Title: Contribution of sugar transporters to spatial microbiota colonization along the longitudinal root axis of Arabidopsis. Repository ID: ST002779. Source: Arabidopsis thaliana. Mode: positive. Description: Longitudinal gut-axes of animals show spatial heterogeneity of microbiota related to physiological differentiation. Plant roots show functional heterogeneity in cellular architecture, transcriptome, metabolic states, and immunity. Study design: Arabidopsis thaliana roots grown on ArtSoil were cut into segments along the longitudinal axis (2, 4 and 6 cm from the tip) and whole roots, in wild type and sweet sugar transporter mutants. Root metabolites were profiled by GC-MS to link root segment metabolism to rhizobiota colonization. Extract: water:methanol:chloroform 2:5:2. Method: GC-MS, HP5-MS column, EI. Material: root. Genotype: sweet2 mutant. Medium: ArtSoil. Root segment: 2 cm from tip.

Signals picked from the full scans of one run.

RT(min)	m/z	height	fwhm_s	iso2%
12.28	107.0	1.7e3	4	-
12.28	170.1	1.3e4	1	9
12.28	81.1	1.2e4	2	-
12.28	80.1	1.1e4	2	-
12.28	122.1	1.1e4	2	25
12.28	134.1	1.1e4	2	-
12.28	95.1	9.4e3	2	-
12.28	87.0	5.0e3	2	-
12.28	145.1	4.4e3	1	-
12.28	121.1	3.4e3	2	-
12.28	153.0	3.0e3	2	-
12.28	120.1	2.2e3	2	-
12.28	65.0	2.0e3	1	-
12.29	184.0	2.7e3	2	-
12.29	60.1	2.6e3	1	-
12.30	231.0	3.8e3	2	-
12.33	188.1	5.3e3	2	-
12.33	189.0	1.7e3	2	-
12.34	217.1	3.8e3	2	-
12.34	216.1	2.5e3	2	-
12.34	231.1	2.0e3	2	-
12.35	86.0	2.6e3	2	-
12.35	89.0	2.5e3	3	-
12.35	176.0	2.0e3	2	-
12.35	197.1	3.3e3	2	-
12.35	286.1	1.9e3	2	-
12.36	175.1	4.1e3	2	-
12.37	397.2	6.7e3	2	15
12.37	377.1	5.9e3	2	7
12.38	226.0	1.6e3	1	-
12.38	117.0	1.0e4	2	-
12.38	129.0	4.2e3	2	-
12.38	145.0	2.7e3	2	-
12.39	257.2	1.1e4	2	9
12.39	132.0	4.9e3	2	-
12.44	116.0	2.4e3	2	-
12.44	214.2	7.7e3	2	10
12.44	356.1	1.7e3	2	-
12.45	183.0	2.1e3	2	-
12.46	189.1	3.7e3	2	-
12.46	403.2	2.9e3	2	-
12.47	221.1	4.3e3	3	22
12.47	341.0	1.8e3	2	-
12.47	326.1	1.2e4	1	18
12.47	414.1	3.1e3	1	-
12.47	415.1	2.1e3	2	-
12.48	271.0	3.3e3	1	17
12.50	245.1	1.4e4	2	16
12.50	231.1	5.2e3	2	-
12.50	355.0	4.1e3	2	-
12.50	281.0	2.2e3	4	-
12.51	157.0	1.6e3	2	-
12.51	218.1	2.2e3	2	-
12.55	205.0	2.9e3	4	-
12.55	204.0	2.3e3	3	-
12.55	335.1	2.0e3	2	-
12.55	217.1	4.7e3	3	-
12.55	243.1	2.6e3	2	-
12.55	306.1	1.8e3	2	-
12.55	307.1	1.8e3	3	-
12.61	188.1	1.0e4	2	-
12.61	229.1	8.1e3	2	-
12.61	230.1	3.0e3	2	-
12.61	228.1	2.6e3	2	-
12.61	156.1	3.6e3	2	-
12.61	329.1	2.0e3	2	-
12.62	91.0	3.0e3	2	-
12.62	93.0	1.6e3	2	-
12.63	277.1	1.8e3	2	-
12.63	103.0	1.3e4	2	-
12.63	307.2	8.7e3	2	15
12.63	160.0	1.8e3	2	-
12.64	275.1	3.7e3	2	-
12.64	205.0	3.0e3	4	-
12.65	245.1	7.6e3	3	-
12.66	363.1	1.9e3	2	28
12.67	146.1	3.1e3	3	-
12.67	74.1	1.1e4	2	-
12.67	133.0	1.0e4	2	-
12.67	100.0	1.0e4	2	-
12.67	202.0	1.0e4	2	-
12.67	213.1	6.6e3	2	-
12.67	115.0	6.5e3	2	-
12.67	190.0	5.8e3	2	-
12.67	333.1	4.1e3	2	-
12.67	348.1	4.0e3	2	-
12.67	72.0	3.9e3	2	-
12.67	114.0	3.7e3	2	-
12.67	204.0	3.6e3	2	-
12.67	203.0	3.5e3	2	-
12.67	216.1	3.3e3	2	-
12.67	101.0	3.3e3	2	-
12.67	129.0	2.9e3	4	-
12.67	172.0	2.9e3	2	-
12.67	335.1	2.4e3	3	-
12.67	84.0	2.2e3	3	-
12.67	144.0	2.2e3	2	-
12.67	214.0	2.0e3	2	-
12.67	316.0	2.0e3	1	-
12.67	220.0	1.7e3	2	-
12.67	218.1	1.2e4	2	-
12.67	258.1	7.6e3	2	14
12.67	159.0	6.8e3	2	-
12.67	189.0	6.7e3	2	-
12.67	305.1	5.8e3	2	-
12.67	118.0	5.2e3	2	-
12.67	130.0	5.1e3	2	-
12.67	215.1	4.9e3	2	-
12.67	243.1	4.3e3	2	-
12.67	219.1	3.5e3	4	-
12.67	128.0	3.2e3	2	-
12.67	191.0	3.1e3	5	-
12.67	347.1	2.9e3	2	-
12.67	174.0	2.2e3	2	-
12.67	119.0	2.0e3	2	-
12.67	169.0	2.0e3	2	-
12.67	349.1	1.7e3	2	-
12.67	273.0	1.6e3	2	-
12.68	246.1	4.7e3	2	-
12.68	408.2	4.5e3	2	24
12.68	336.1	3.3e3	2	-
12.68	102.0	2.4e3	2	-
12.68	244.0	2.3e3	2	-
12.68	155.0	2.2e3	2	-
12.68	337.1	1.7e3	1	-
12.68	98.0	1.6e3	2	-
12.68	104.0	1.6e3	3	-
12.68	271.1	6.4e3	2	-
12.68	221.0	2.3e3	6	-
12.68	307.1	4.8e3	2	17
12.68	272.0	2.3e3	1	-
12.69	299.0	2.2e3	2	26
12.69	451.1	7.3e3	2	23
12.73	244.0	2.0e3	2	-
12.73	245.0	1.8e3	2	-
12.74	212.1	2.4e3	2	-
12.74	83.0	2.2e3	2	-
12.75	97.0	2.1e3	3	-
12.75	174.1	4.8e3	2	-
12.75	328.1	1.6e3	3	-
12.79	197.1	5.0e3	2	-
12.79	155.0	2.6e3	3	-
12.79	212.1	2.8e3	2	-
12.82	307.1	1.1e4	2	17
12.83	189.0	4.8e3	2	-
12.83	205.1	3.4e3	3	-
12.83	187.0	2.7e3	2	-
12.83	277.1	2.5e3	2	-
12.83	233.1	1.6e3	2	-
12.83	303.1	2.6e3	2	28
12.83	169.0	2.5e3	2	-
12.84	204.1	5.2e3	2	-
12.86	145.0	3.8e3	2	-
12.86	185.0	2.0e3	2	-
12.86	157.0	1.4e4	2	-
12.86	83.1	1.4e4	2	-
12.86	84.1	1.3e4	2	-
12.86	90.1	9.8e3	2	-
12.86	229.1	9.7e3	2	-
12.86	158.0	9.5e3	2	-
12.86	130.0	5.7e3	2	-
12.86	257.1	3.5e3	2	-
12.86	160.0	3.4e3	2	-
12.86	113.0	3.1e3	2	-
12.86	142.0	3.1e3	2	-
12.86	61.0	3.0e3	2	-
12.86	91.0	2.3e3	2	-
12.86	144.0	2.3e3	2	-
12.86	245.0	1.6e3	2	-
12.86	74.1	1.1e4	2	-
12.86	116.0	1.0e4	2	-
12.86	275.1	6.6e3	2	-
12.86	243.1	6.2e3	1	-
12.86	230.1	5.0e3	2	-
12.86	128.0	4.6e3	2	-
12.86	139.0	3.9e3	2	-
12.86	172.1	3.7e3	2	-
12.86	140.0	3.5e3	2	-
12.86	258.1	3.2e3	2	-
12.86	87.0	2.2e3	3	-
12.87	115.0	4.2e3	2	-
12.87	186.0	2.4e3	2	-
12.87	244.1	2.0e3	1	-
12.87	220.0	3.2e3	2	-
12.87	231.0	2.3e3	2	-
12.90	268.0	1.0e4	2	13
12.90	199.0	3.4e3	2	-
12.90	166.0	1.8e3	3	-
12.91	221.1	7.7e3	2	-
12.92	129.0	7.0e3	2	-
12.92	261.1	3.1e3	2	-
12.92	165.0	3.1e3	2	-
12.92	205.0	2.4e3	2	-
12.92	306.1	2.4e3	1	-
12.92	110.0	1.5e3	3	-
12.92	145.0	4.1e3	2	-
12.92	272.0	2.9e3	2	-
12.92	244.1	2.5e3	2	-
12.92	288.1	2.4e3	1	-
12.92	219.1	2.1e3	2	-
12.92	222.0	1.9e3	2	-
12.92	275.1	1.4e4	2	-
12.92	203.1	2.0e3	3	-
12.93	171.0	3.0e3	3	-
12.95	200.0	2.2e3	3	-
12.95	348.1	2.6e3	2	-
12.96	123.1	4.1e3	2	-
12.96	231.1	3.9e3	2	-
12.96	137.1	3.7e3	2	-
12.96	111.1	2.6e3	2	-
12.96	82.0	2.5e3	2	-
12.96	125.1	1.7e3	2	-
12.96	165.0	1.5e3	2	-
12.96	83.1	4.5e3	2	-
12.96	305.1	4.3e3	2	-
12.96	105.0	3.3e3	3	-
12.96	89.0	3.2e3	2	-
12.96	179.1	3.2e3	2	-
12.96	190.0	3.2e3	2	-
12.96	96.0	3.2e3	3	-
12.96	180.1	3.1e3	2	-
12.96	466.2	2.7e3	2	23
12.96	109.0	2.5e3	2	-
12.96	306.0	2.4e3	2	-
12.96	143.0	2.3e3	3	-
12.96	204.0	2.3e3	2	-
12.96	233.1	2.2e3	2	-
12.96	151.0	2.1e3	2	-
12.96	162.9	1.8e3	2	-
12.96	95.0	1.8e3	3	-
12.96	162.0	1.7e3	2	-
12.97	189.0	1.3e4	2	-
12.97	321.1	1.2e4	2	17
12.97	161.0	5.6e3	2	-
12.97	293.1	3.1e3	2	-
12.97	81.0	2.9e3	3	-
12.97	394.1	2.4e3	2	-
12.97	234.0	2.2e3	2	-
12.97	138.1	2.0e3	2	-
12.97	84.1	6.7e3	2	-
12.97	156.1	6.3e3	2	-
12.97	274.1	3.2e3	2	-
12.97	102.0	2.5e3	2	-
12.97	362.2	1.7e3	1	-
12.97	230.0	2.8e3	2	-
12.97	245.1	2.3e3	3	-
12.98	232.1	2.0e3	3	-
12.99	360.1	1.8e3	2	-
12.99	145.0	1.7e3	3	-
12.99	345.1	6.5e3	2	23
12.99	255.1	6.1e3	2	-
12.99	257.0	2.5e3	2	-
12.99	309.1	4.7e3	1	14
13.00	319.1	1.9e3	4	-
13.01	307.1	1.9e3	2	-
13.02	114.0	1.1e4	2	-
13.02	86.0	5.1e3	2	-
13.02	72.0	4.0e3	4	-
13.02	84.1	3.9e3	2	-
13.02	138.9	2.5e3	2	-
13.02	112.0	1.7e3	2	-
13.02	113.1	1.2e4	2	-
13.02	267.0	4.0e3	1	-
13.02	98.0	3.3e3	2	-
13.02	224.0	2.5e3	2	18
13.02	236.0	2.3e3	1	19
13.03	272.1	3.3e3	2	-
13.03	252.0	1.7e3	2	-
13.03	104.0	1.7e3	2	-
13.03	103.0	9.1e3	2	-
13.03	81.0	2.1e3	2	-
13.03	245.0	1.9e3	2	-
13.03	273.0	1.8e3	2	-
13.04	129.0	1.3e4	2	-
13.04	189.1	1.1e4	2	-
13.04	133.0	8.0e3	2	-
13.04	117.0	5.8e3	2	-
13.04	143.0	4.6e3	2	-
13.04	161.0	3.1e3	2	-
13.04	171.0	3.1e3	2	-
13.04	142.0	3.0e3	2	-
13.04	116.0	2.7e3	2	-
13.04	244.1	1.8e3	2	-
13.04	135.0	1.6e3	3	-
13.04	243.1	5.1e3	2	-
13.04	317.1	2.2e3	2	-
13.04	203.1	1.5e3	2	-
13.05	260.1	3.2e3	2	-
13.06	242.2	1.2e4	2	-
13.06	70.0	3.9e3	2	-
13.06	157.0	3.4e3	4	-
13.07	330.1	1.6e3	2	-
13.07	207.0	6.1e3	2	15
13.07	295.1	3.8e3	2	24
13.07	281.0	3.1e3	2	-
13.08	221.1	9.0e3	2	17
13.08	369.1	1.6e3	2	-
13.08	319.1	3.8e3	2	22
13.08	341.0	2.1e3	2	-
13.09	173.1	2.1e3	3	-
13.13	212.1	4.8e3	6	-
13.13	197.1	8.9e3	6	-
13.16	226.1	1.6e3	1	-
13.18	416.1	2.0e3	2	28
13.18	285.1	1.5e3	2	-
13.19	430.2	1.8e3	2	24
13.25	98.0	1.6e3	3	-
13.25	72.1	7.7e3	2	-
13.25	304.1	7.5e3	2	-
13.25	329.1	7.2e3	1	30
13.25	115.0	5.3e3	2	-
13.25	202.1	5.0e3	2	-
13.25	214.0	3.6e3	2	-
13.25	84.0	3.1e3	3	-
13.25	260.1	2.6e3	2	-
13.25	222.0	2.6e3	2	-
13.25	151.0	1.8e3	2	-
13.25	247.0	1.8e3	1	-
13.25	303.1	1.7e3	2	-
13.25	238.9	1.6e3	2	-
13.25	293.1	1.5e3	1	-
13.26	188.1	1.3e4	1	-
13.26	344.2	1.1e4	2	-
13.26	100.0	8.0e3	3	-
13.26	211.1	8.0e3	2	-
13.26	345.2	8.0e3	2	-
13.26	139.0	8.0e3	2	-
13.26	116.0	7.8e3	3	-
13.26	306.1	7.4e3	2	-
13.26	291.1	7.3e3	2	-
13.26	230.1	7.2e3	2	-
13.26	113.0	7.0e3	2	-
13.26	244.1	6.8e3	2	-
13.26	305.1	6.8e3	2	-
13.26	245.1	6.5e3	2	-
13.26	134.0	5.8e3	2	-
13.26	132.0	5.8e3	2	-
13.26	301.1	5.7e3	2	-
13.26	143.1	5.2e3	2	-
13.26	419.2	5.0e3	2	23
13.26	158.0	4.7e3	2	-
13.26	200.0	4.6e3	2	-
13.26	346.1	4.0e3	1	-
13.26	434.2	3.8e3	1	23
13.26	145.0	3.4e3	2	-
13.26	161.0	3.3e3	2	-
13.26	112.0	3.2e3	2	-
13.26	255.1	3.2e3	2	-
13.26	135.0	3.2e3	2	-
13.26	201.1	3.2e3	2	-
13.26	231.1	3.0e3	2	-
13.26	177.0	2.9e3	2	-
13.26	292.1	2.8e3	2	-
13.26	246.1	2.4e3	2	-
13.26	173.0	2.4e3	2	-
13.26	347.2	2.3e3	2	-
13.26	302.2	2.2e3	1	-
13.26	288.1	2.2e3	2	-
13.26	144.0	2.2e3	2	-
13.26	257.1	2.0e3	2	-
13.26	81.0	2.0e3	3	-
13.26	99.0	2.0e3	3	-
13.26	271.1	1.8e3	2	-
13.26	213.0	1.8e3	2	-
13.26	422.2	6.8e3	2	23
13.26	175.0	6.4e3	2	-
13.26	89.0	6.2e3	2	-
13.26	114.0	3.8e3	2	-
13.26	163.0	3.4e3	2	-
13.26	395.2	3.2e3	2	-
13.26	142.0	2.8e3	3	-
13.26	159.0	2.7e3	2	-
13.26	215.0	2.7e3	2	-
13.26	140.0	2.5e3	2	-
13.26	242.0	1.8e3	2	-
13.26	226.0	1.7e3	2	-
13.26	293.0	1.7e3	2	-
13.26	141.0	1.6e3	3	-
13.26	172.1	5.2e3	3	-
13.26	160.0	3.2e3	3	-
13.26	87.0	2.8e3	3	-
13.26	153.0	2.4e3	3	-
13.26	88.0	2.2e3	2	-
13.27	101.0	1.5e4	2	-
13.27	102.0	7.1e3	2	-
13.27	170.0	2.0e3	3	-
13.27	146.1	1.5e4	3	-
13.27	154.0	5.1e3	2	-
13.27	93.0	2.5e3	2	-
13.27	185.0	2.3e3	2	-
13.27	63.0	1.9e3	2	-
13.27	174.0	2.8e3	3	-
13.27	90.0	1.7e3	3	-
13.28	91.0	2.3e3	3	-
13.34	146.1	2.5e3	2	-
13.36	103.0	1.5e4	2	-
13.36	217.1	7.9e3	2	-
13.36	129.0	5.4e3	2	-
13.36	219.1	4.5e3	2	-
13.36	218.1	4.3e3	2	-
